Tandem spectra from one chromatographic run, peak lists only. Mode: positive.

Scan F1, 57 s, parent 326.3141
over 20% at m/z 285.2778 286.2811 303.2871.
up to 20% at m/z 101.0565 103.0748 109.1012 111.0849 117.0923 121.1036 123.1166 125.0961 136.1226 138.1317 143.1132 149.1356 153.1292 162.0483 163.1451 170.2016 191.1825 195.1726 215.2004 228.0935 229.2144 247.2307 249.1190 267.2670 268.2704 280.1177 285.7477 286.3142 287.2873 302.7621 304.2924 308.1479 317.2920.

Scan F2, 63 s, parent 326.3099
over 20% at m/z 285.2798 286.2812.
up to 20% at m/z 89.0619 95.0865 103.0529 109.1038 117.0856 119.0840 122.0968 126.1367 137.1306 145.1288 149.1307 151.1424 153.1292 158.1242 167.1776 168.1819 169.1372 179.1798 185.1447 187.1679 191.1797 196.0262 201.1815 234.0379 234.2083 260.0723 265.1402 267.2675 270.1915 275.1521 303.2903 304.2924 309.1574 317.2994.

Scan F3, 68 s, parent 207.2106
over 20% at m/z 146.0594 188.0704.
up to 20% at m/z 89.0375 91.0504 103.0553 105.0362 115.0546 116.0550 117.0562 118.0651 119.0687 127.0507 130.0640 131.0697 132.0796 141.0585 142.0679 143.0721 144.0798 145.0748 147.0634 155.0517 156.0783 157.9942 158.0842 159.0935 161.0753 164.9361 170.0607 189.0748 190.0769 192.1072 205.0912 205.1943.

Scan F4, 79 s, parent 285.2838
over 20% at m/z 149.1320 247.2402 285.2804.
up to 20% at m/z 97.0647 101.0596 103.0780 113.1353 117.0891 122.1023 125.0931 129.0907 131.1083 139.1100 145.1228 150.1327 153.1328 157.1258 163.0800 164.1557 167.1435 173.1529 177.1631 182.1648 183.1106 187.1656 198.0244 199.1731 205.1898 209.1906 212.1471 215.1928 223.8081 240.1636 243.2333 268.2678 283.1468.

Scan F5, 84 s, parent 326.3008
over 20% at m/z 111.1164 285.2790 286.2843 303.2888.
up to 20% at m/z 97.0655 117.0906 123.1144 125.0960 139.0046 141.1671 149.1355 157.1232 187.1624 191.1782 202.1865 205.2056 207.2069 209.0713 211.1116 211.2069 219.0596 229.2174 243.2358 265.2144 267.2674 275.1618 287.2837 304.2891 309.1467 313.2017 317.3137.

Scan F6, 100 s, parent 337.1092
over 20% at m/z 337.1044.
up to 20% at m/z 111.1185 144.0876 157.0934 159.9721 171.0638 177.0894 182.0816 199.1675 209.1577 223.2017 226.0772 248.9998 257.2426 271.1696 280.9703 292.1297 293.1092 295.1038 297.1807 299.2955 308.0607 309.1362 311.2023 313.2096 318.0897 335.1787 335.2539.

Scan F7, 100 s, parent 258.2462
over 20% at m/z 103.0429 114.9612 115.0721 117.0920 132.1050 189.0853 199.0946 220.2089 239.1551 239.2315 241.1320 256.2359.

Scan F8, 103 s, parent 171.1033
over 20% at m/z 171.1000.
up to 20% at m/z 95.0449 126.0317 127.0739 130.9677 136.9891 137.0961 139.0327 139.0702 141.0541 141.9666 153.0012 154.9848 155.1085.

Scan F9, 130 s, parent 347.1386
over 20% at m/z 185.0812.
up to 20% at m/z 103.0549 110.0367 110.0710 123.0046 125.0589 126.0608 134.0844 139.0359 140.0615 150.1448 153.0529 154.0626 160.9543 163.0038 185.1122 186.0864 193.0480 199.0580 205.0861 212.1413 220.2059 226.1071 230.1217 231.1151 247.0147 251.0841 273.1243 300.1111 300.1904 314.2328 318.2031 327.0945 329.4076 345.1497 345.2136.

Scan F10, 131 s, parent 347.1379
over 20% at m/z 153.0547 185.0802.
up to 20% at m/z 99.0104 103.0549 105.0749 110.0351 111.0454 113.0612 123.0168 125.0607 135.0253 139.0366 144.0828 151.1575 154.0595 155.0355 161.0653 163.1079 170.0602 186.0844 187.0867 187.1043 188.0533 197.0017 200.1422 219.0979 233.0990 242.0776 255.0406 271.2415 283.0602 292.2757 327.1706 328.1783 329.8480 345.1482.

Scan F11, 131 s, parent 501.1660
over 20% at m/z 501.1591.
up to 20% at m/z 185.0797 185.1663 186.0818 228.1145 242.1423 247.1272 254.0098 296.0744 297.1290 305.2128 319.0797 348.1305 389.6992 441.2793 467.2349.

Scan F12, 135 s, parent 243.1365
over 20% at m/z 132.1012 197.1286 243.1355.
up to 20% at m/z 95.0547 107.0865 119.0862 121.0621 123.0784 129.0660 133.1070 135.0768 141.0633 141.0893 157.1258 161.0098 179.1080 180.1072 180.1312 198.1331 207.1013 207.1413 208.9910 209.0888 212.0864 223.1038 224.1674 225.1264 226.1311 241.1071 241.1346.

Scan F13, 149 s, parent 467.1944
over 20% at m/z 467.1891.
up to 20% at m/z 126.1233 151.0330 201.0997 203.1260 205.0634 213.0922 214.0510 217.1190 219.0715 221.0150 225.0829 227.0888 239.0895 245.0719 265.1418 267.1332 269.0294 269.0881 281.1103 283.1549 293.1228 303.0806 313.0815 313.1484 318.1819 360.2155 365.1224 378.1145 387.2072 395.1303 401.2717 403.1776 451.1881 456.0944.

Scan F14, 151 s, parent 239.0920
over 20% at m/z 120.0815 239.0885.
up to 20% at m/z 91.0532 97.0224 97.9628 103.0570 105.0281 109.1054 111.1205 113.1014 121.0817 122.0594 123.0432 123.0829 123.1160 149.0360 159.9645 163.0741 166.0849 168.1483 171.1418 172.0298 177.0941 177.1206 181.0790 192.1028 195.1254 198.0103 201.1786 205.1157 205.1936 219.0979 220.9411 221.1143 223.1066 237.1077.

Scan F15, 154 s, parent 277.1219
over 20% at m/z 103.0538 120.0806 166.0861 231.1147.
up to 20% at m/z 97.1047 111.0786 112.9894 118.0664 121.0856 123.0013 128.0778 133.1062 148.0111 149.0237 149.0578 151.0402 166.1562 167.0909 186.0947 191.0807 203.0611 206.0752 211.1174 211.1954 230.0704 231.0546 232.0923 232.1174 240.1327 241.1520 257.2496 258.0881 258.1744 259.1010 261.1185 271.1826.

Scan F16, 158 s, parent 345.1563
over 20% at m/z 163.0759 181.0494 229.1583 345.1523.
up to 20% at m/z 105.0342 105.0688 114.1037 140.0167 143.1203 151.0378 153.0553 155.0022 168.0220 182.0789 185.1694 199.0740 199.1851 207.1411 211.0784 213.1609 214.1556 225.1108 227.1784 233.1627 238.0821 245.1862 248.1252 249.0930 263.1064 275.1636 275.2026 286.0820 309.1177 325.1369 329.0937 343.2142.

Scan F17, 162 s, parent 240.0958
over 20% at m/z 103.0517 104.0605 112.0467 116.0595 120.0793 122.0902 122.1077 140.0474 141.0491 157.1257 166.0871 182.1192 190.0872 192.0987 201.1843 203.0724 205.1231 207.0296 220.1049 240.0941.

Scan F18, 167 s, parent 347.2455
over 20% at m/z 185.1154 186.1166.
up to 20% at m/z 107.0508 136.0577 137.0602 138.0640 151.0409 163.0751 187.1181 193.1310 200.1142 212.0430 213.0603 213.1561 219.1334 223.1364 233.0779 252.1154 268.0618 295.1926 304.0679 327.1528 330.1118.

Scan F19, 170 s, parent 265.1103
over 20% at m/z 104.0684 109.0658 115.0934 120.0811 127.1076 128.0598 131.0582 135.0438 143.1037 144.0614 144.1234 155.0592 171.1028 173.0612 182.1031 187.0704 189.0607 190.0615 191.0341 201.0039 201.0828 203.0662 205.0862 206.0867 217.0575 218.0764 219.0925 221.1185 223.0978 227.1264 235.0653 245.1339 247.0804 249.0751 249.1095 263.1254.

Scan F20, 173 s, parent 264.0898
over 20% at m/z 120.0807 125.0972 173.0594 182.1064 209.1532 218.0809 227.1261 227.1645 235.0632 245.1390.
up to 20% at m/z 93.0696 121.0861 123.0785 127.1106 131.0514 131.0901 140.0215 143.9850 144.0017 149.1331 171.1025 175.0786 192.0108 202.0792 205.0872 205.1659 217.0487 218.9832 219.0842 222.0136 223.0621 231.1613 237.1024 245.1902 249.1471 251.0967.

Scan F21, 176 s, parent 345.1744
over 20% at m/z 185.1155.
up to 20% at m/z 95.0507 97.0263 105.0342 105.0709 106.0288 122.0369 137.0609 151.0744 153.0533 157.0628 162.0862 163.0722 164.0785 167.0313 178.0956 181.0502 186.1154 190.0789 203.1064 209.1203 212.1308 219.0508 237.9687 264.0793 285.1076 294.1686 308.1970 311.1566 319.1080 325.1060 326.0962 343.1296.

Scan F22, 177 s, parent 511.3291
over 20% at m/z 267.1566.
up to 20% at m/z 116.0702 123.0411 137.0596 139.0774 153.0540 201.1477 211.0973 217.0956 223.1008 225.0864 227.0652 236.1016 245.0688 268.1562 271.1827 309.2029 343.1150 351.1876 369.3094 472.2421 473.9113.

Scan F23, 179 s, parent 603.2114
over 20% at m/z 603.2049.
up to 20% at m/z 138.0546 167.0698 181.0448 190.0679 209.0800 217.0906 227.0630 239.1539 245.0697 259.1048 261.1120 264.0825 266.1204 286.0920 286.1761 297.1598 304.8273 307.1583 309.1677 323.1618 331.1233 362.2179 365.1389 391.1722 401.1591 415.1770 453.2242 496.7064 539.7939 557.1795 585.2763 587.1999 591.9646.

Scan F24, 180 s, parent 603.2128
over 20% at m/z 603.2068.
up to 20% at m/z 128.0621 158.0817 161.0981 163.0318 167.0699 171.0378 181.0586 191.0726 197.0835 204.0341 205.0849 207.0646 210.0846 227.0572 262.0608 265.1042 269.9857 316.1283 321.1286 323.1412 331.1164 365.1946 366.1412 379.9647 401.1686 415.1641 432.2136 457.1055 479.7722 511.5894 519.2218 542.3146 559.8063 598.9852 599.8224.

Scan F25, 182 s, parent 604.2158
over 20% at m/z 115.0550 123.0433 127.0830 138.1014 165.0179 192.1073 197.0818 209.0538 211.0973 217.0879 221.0476 227.0590 236.0986 245.0688 250.0739 255.0471 263.0743 265.1061 266.1168 308.1376 320.1176 326.2400 328.1857 331.1131 365.1313 369.1795 392.2034 392.2349 401.1722 414.2912 415.1640 416.1637 440.1943 489.2950 595.8460 596.2683.

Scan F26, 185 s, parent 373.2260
over 20% at m/z 135.1180 193.1583 211.1685.
up to 20% at m/z 103.0550 105.0770 109.1022 110.1043 117.0770 123.0788 127.0382 136.1218 149.0967 152.0854 153.1278 155.0938 175.1440 176.1523 179.0706 187.1093 188.1215 191.1468 192.1541 211.1319 212.1724 213.1793 219.0686 234.0592 253.1497 305.0670 325.1133 325.1448 330.1334 333.0848 340.2081 358.0829 371.3064.

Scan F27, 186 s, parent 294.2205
over 20% at m/z 294.2162.
up to 20% at m/z 95.0643 95.0876 105.0729 107.0467 107.0611 115.9588 120.0818 121.0642 135.0784 137.0217 137.0613 154.1494 160.0610 165.1353 167.1084 169.0854 171.1039 175.1443 177.0359 177.1232 181.0861 191.1000 194.1074 205.0405 221.2016 222.2047 229.1546 233.1961 235.0884 237.0885 248.2155 250.1430 250.2310 251.1936 279.1279.

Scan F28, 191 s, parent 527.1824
over 20% at m/z 181.0503 185.0806 343.1032.
up to 20% at m/z 125.0205 136.0739 137.0544 140.0482 141.0528 146.1113 153.0529 154.0580 168.0788 182.0500 186.0903 191.1028 198.0524 206.0468 207.0612 207.1041 223.0978 232.0743 233.0743 283.0804 301.1143 309.1120 320.1567 325.0930 344.1153 351.2201 364.2036 407.7214 452.9621 465.1360 493.2963 525.0914 525.3101.

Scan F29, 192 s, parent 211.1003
over 20% at m/z 105.0339 149.0600.
up to 20% at m/z 106.0400 107.0857 111.0816 116.9694 121.1015 123.1134 127.0717 131.0672 133.0995 135.1177 138.0710 139.1114 145.1036 150.0627 151.0817 153.0897 159.0480 163.0215 167.0364 167.1058 169.1242 173.0064 191.0697 193.0880 195.0973 199.0888 207.0525 209.0886 209.1087 209.1519.

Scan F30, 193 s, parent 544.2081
over 20% at m/z 153.0530 181.0495 185.0807 337.1034 343.1012.
up to 20% at m/z 108.0219 133.0848 134.0913 155.0710 165.9975 175.9952 182.0524 199.0601 200.0575 207.1027 233.0774 275.0865 289.1436 291.1451 297.1245 301.0952 325.0877 336.1171 344.1048 348.0713 433.2061 448.1301 456.7655 480.5040 483.2929 484.1412 498.4961 501.1519 507.5012 512.7817 527.1755.

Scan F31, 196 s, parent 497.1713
over 20% at m/z 151.0390 169.0486 185.0803 295.0811 313.0906.
up to 20% at m/z 97.0263 108.0197 111.0492 125.0596 137.0519 140.0402 151.0694 152.0426 153.0532 154.0614 160.1103 170.0532 184.0748 197.9962 199.0831 205.1020 224.0488 275.0889 279.1370 285.1343 296.0824 301.1036 303.0941 314.1001 315.0966 335.1187 337.1052 445.2009 456.1321 465.1183 495.2244.

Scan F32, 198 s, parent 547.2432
over 20% at m/z 547.2358.
up to 20% at m/z 115.9567 129.0652 159.0907 183.1025 189.0880 210.1048 223.1393 235.1586 267.1868 269.1827 270.1458 271.0321 271.0943 283.1473 299.0926 303.1347 306.1619 319.2183 337.1099 343.0966 354.2296 365.1379 373.1591 377.8787 412.1048 413.1750 443.8977 482.1921 485.2004 486.1599 506.5652 526.9778 527.0521 527.4950 535.2769.

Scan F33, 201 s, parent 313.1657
over 20% at m/z 279.1386 313.1616.
up to 20% at m/z 91.0542 104.0746 105.0350 107.0549 107.0857 112.0951 116.0016 117.0575 127.0717 128.0620 129.0651 143.0870 144.1043 147.0856 149.0556 155.0467 156.1180 157.1008 167.1373 191.1054 193.1613 195.0559 203.0865 211.0748 220.1026 225.0866 252.1499 280.1388 288.1875 295.1855 297.1349 307.1400 311.1530 311.1903.

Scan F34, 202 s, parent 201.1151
over 20% at m/z 101.0586 111.0440 129.0549 201.1128.
up to 20% at m/z 96.9324 97.0605 109.1065 111.0787 114.9740 115.9782 125.0984 130.0558 131.9771 137.0957 139.1478 141.9336 143.9954 147.0613 148.9584 155.1161 158.9595 159.0280 159.9648 160.9720 161.0603 171.0508 175.0733 176.0823 177.9578 188.0725 194.1713 195.0782 199.1367.

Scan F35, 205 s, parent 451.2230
over 20% at m/z 173.0820 217.1061 345.1534 433.2044 434.2024.
up to 20% at m/z 111.0425 113.0654 155.0682 181.0502 191.0697 218.1122 229.0735 231.1755 235.1201 249.1457 251.1596 258.1935 261.1301 262.1369 263.1367 275.1355 317.2072 323.1700 324.1675 335.2245 351.1454 361.0308 369.0380 371.0726 389.1783 390.1977 424.0968 435.2022 449.2443 449.6758 451.2293.

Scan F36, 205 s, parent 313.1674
over 20% at m/z 107.0508 111.0786 121.0664 121.0970 149.0588 149.0894 161.0964 197.0714 198.1166 211.0105 253.1834 259.1368 265.1821 267.9900 275.1948 277.2037 278.2142 279.0771 280.0977 280.1443 285.1043 293.1737 293.2043 311.1846 311.2292.

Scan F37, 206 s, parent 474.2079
over 20% at m/z 249.1449 472.1987 474.2011.
up to 20% at m/z 107.0899 109.1011 151.0329 183.0809 208.0321 223.0264 223.0585 233.0656 249.1127 261.1378 277.1454 287.1221 355.1366 415.2385 418.0061 435.0908 471.2185.

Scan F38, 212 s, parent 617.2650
over 20% at m/z 107.0518 117.9952 133.0619 151.0794 183.1214 201.1223 206.1210 207.0268 209.0945 222.1159 227.1367 239.0526 249.0877 253.1424 264.0633 268.1334 285.6855 311.0691 329.1624 337.1075 339.1565 340.1202 388.1388 392.6602 416.0737 475.1282 505.2952 614.2415 614.3247 614.7308.

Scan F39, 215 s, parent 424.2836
over 20% at m/z 424.2793.
up to 20% at m/z 93.0445 95.0507 110.0716 111.0430 111.0702 120.0143 139.0750 156.0783 163.0368 166.0871 167.0699 202.0961 217.0487 223.0888 256.2135 267.1608 283.1573 294.0833 303.0216 319.8045 325.1850 327.1994 328.0883 351.1678 358.2333 365.1944 367.0928 370.1158 373.6931 389.2338 398.2743 400.1413 403.1974 421.2300 422.2593.

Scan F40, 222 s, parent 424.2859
over 20% at m/z 424.2799.
up to 20% at m/z 103.0731 110.0721 121.0687 129.0675 159.0456 161.0628 164.0742 177.0889 214.0510 223.0948 226.0922 235.2287 237.1139 265.1402 267.0602 271.0583 276.1820 281.1870 282.1145 311.0620 313.2117 331.1674 332.2283 339.1253 342.1986 343.2402 355.1859 358.1958 359.2464 360.9781 377.2297 385.3550 421.2708 422.2251 422.2700.

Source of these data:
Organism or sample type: Homo sapiens
Instrument: maXis
Run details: material: skin swab
Project: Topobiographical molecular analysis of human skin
